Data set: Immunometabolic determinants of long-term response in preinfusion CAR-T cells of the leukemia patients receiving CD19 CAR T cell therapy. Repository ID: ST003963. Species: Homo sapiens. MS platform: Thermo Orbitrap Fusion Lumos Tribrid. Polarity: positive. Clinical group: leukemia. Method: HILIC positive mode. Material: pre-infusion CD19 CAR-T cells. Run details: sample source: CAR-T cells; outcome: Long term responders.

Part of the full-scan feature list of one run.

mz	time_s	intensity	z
422.0362	576	9.7e4	-
210.9931	577	4.0e5	-
613.1589	577	3.2e5	1
83.0603	578	4.8e5	-
139.9879	580	6.7e5	-
414.8845	580	2.0e5	-
334.9181	582	9.8e4	-
111.0552	582	3.5e5	-
167.0896	582	2.1e5	-
268.0489	582	1.0e5	-
123.0553	583	9.4e5	-
74.0964	583	8.3e5	-
125.0251	583	3.7e5	-
138.0274	583	3.6e5	-
224.0169	583	1.2e5	-
178.2857	583	1.1e5	-
183.0616	584	9.6e5	-
299.9865	584	6.4e5	-
202.0562	584	5.3e5	-
282.0136	584	4.6e5	-
303.9920	584	4.2e5	-
240.0120	584	3.3e5	-
357.9341	584	3.3e5	-
301.9827	584	3.2e5	-
267.0478	584	3.1e5	-
281.9391	584	2.7e5	-
277.9677	584	2.7e5	-
286.0441	584	2.6e5	-
179.9908	584	2.4e5	-
420.9302	584	1.8e5	-
347.0160	584	1.6e5	-
185.0590	584	1.6e5	-
282.9885	584	1.6e5	-
368.0328	584	1.5e5	1
341.9476	584	1.4e5	1
337.9422	584	1.4e5	-
305.9895	584	1.3e5	-
221.0173	584	1.3e5	-
279.0500	584	1.1e5	-
307.0628	584	1.0e6	1
259.9571	584	1.0e6	1
143.0357	584	5.9e5	-
345.0183	584	4.8e5	-
322.0026	584	4.0e5	-
382.9742	584	3.0e5	1
247.0041	584	2.3e5	-
359.9584	584	1.6e5	1
316.9075	584	1.5e5	-
479.0647	584	1.2e5	-
324.0001	584	1.1e5	-
312.9809	584	9.6e4	-
160.0455	585	3.4e5	-
307.0127	585	2.7e5	1
74.0964	585	8.7e5	-
384.9717	586	1.2e5	-
284.0466	586	9.7e5	1
123.0404	586	3.8e5	-
200.0046	586	2.8e5	-
300.9843	586	2.2e5	-
346.0197	586	1.8e5	-
304.9932	586	1.3e5	-
323.0039	586	1.1e5	-
477.8800	586	1.0e5	-
344.9683	587	1.3e5	-
161.9799	587	1.0e5	-
340.9629	587	1.0e5	-
82.5370	587	1.0e5	-
269.0452	587	9.5e4	-
96.0443	588	5.0e5	-
167.0550	588	1.8e5	-
284.0111	589	1.0e5	-
223.9989	590	4.1e5	-
243.9834	590	3.6e5	-
275.0249	590	2.6e5	1
205.0041	590	2.3e5	-
319.9695	590	1.7e5	-
261.9546	590	1.7e5	-
220.9673	590	1.6e5	-
324.0152	590	1.6e5	-
165.0592	590	1.3e5	-
193.0640	590	1.0e5	-
202.0001	590	2.1e5	-
74.0964	591	7.8e5	-
184.0568	591	1.2e5	-
87.0917	592	6.8e5	-
263.0279	594	9.8e4	-
74.0964	594	7.9e5	-
96.0443	595	4.9e5	-
508.0030	596	3.2e5	-
141.9834	596	2.8e5	-
124.0869	596	1.5e5	-
96.0443	597	4.9e5	-
157.9746	598	8.4e5	-
202.9942	598	2.4e5	-
379.9160	598	1.5e5	-
338.8894	598	9.8e4	-
201.9962	600	1.0e5	-
175.9853	601	4.1e5	-
87.0917	601	7.4e5	-
74.0964	601	7.3e5	-
